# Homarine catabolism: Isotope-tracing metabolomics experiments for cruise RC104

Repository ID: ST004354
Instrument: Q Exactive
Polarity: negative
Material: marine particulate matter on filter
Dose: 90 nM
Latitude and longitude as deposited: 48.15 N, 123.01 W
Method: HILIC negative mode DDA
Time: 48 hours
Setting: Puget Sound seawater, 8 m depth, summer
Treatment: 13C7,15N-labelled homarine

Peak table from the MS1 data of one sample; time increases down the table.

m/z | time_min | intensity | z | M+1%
87.007 | 9.29 | 2.9e4 | - | -
239.140 | 9.29 | 2.6e4 | - | -
302.731 | 9.29 | 2.5e4 | - | -
308.676 | 9.32 | 5.0e4 | - | -
240.815 | 9.32 | 2.9e4 | - | -
116.927 | 9.32 | 1.4e4 | - | -
228.069 | 9.34 | 2.2e4 | - | -
80.903 | 9.34 | 2.0e4 | - | -
453.870 | 9.34 | 1.8e4 | - | -
310.674 | 9.34 | 1.4e4 | - | -
61.026 | 9.35 | 3.0e4 | - | -
360.871 | 9.35 | 1.9e4 | - | -
199.170 | 9.35 | 1.6e4 | - | -
129.055 | 9.35 | 1.4e4 | - | -
125.034 | 9.38 | 3.4e4 | - | -
143.107 | 9.38 | 3.3e4 | - | -
96.934 | 9.38 | 1.5e4 | - | -
389.668 | 9.40 | 1.1e5 | - | -
82.028 | 9.40 | 1.0e5 | - | -
141.000 | 9.40 | 7.6e4 | - | -
212.131 | 9.40 | 4.1e4 | - | -
114.018 | 9.40 | 3.2e4 | - | -
118.910 | 9.40 | 2.1e4 | - | -
252.890 | 9.40 | 1.3e4 | - | -
169.849 | 9.42 | 6.7e4 | - | -
106.942 | 9.42 | 2.8e4 | - | -
172.976 | 9.42 | 2.7e4 | - | -
168.049 | 9.42 | 1.8e4 | - | -
169.097 | 9.42 | 1.4e4 | - | -
96.984 | 9.42 | 1.4e4 | - | -
157.015 | 9.44 | 9.5e4 | - | -
118.003 | 9.44 | 2.9e4 | - | -
295.689 | 9.44 | 2.7e4 | - | -
151.060 | 9.44 | 2.3e4 | - | -
146.035 | 9.44 | 1.9e4 | - | -
297.687 | 9.44 | 1.7e4 | - | -
123.647 | 9.44 | 1.5e4 | - | -
180.957 | 9.44 | 1.4e4 | - | -
88.039 | 9.46 | 6.6e4 | - | -
103.998 | 9.46 | 5.2e4 | - | -
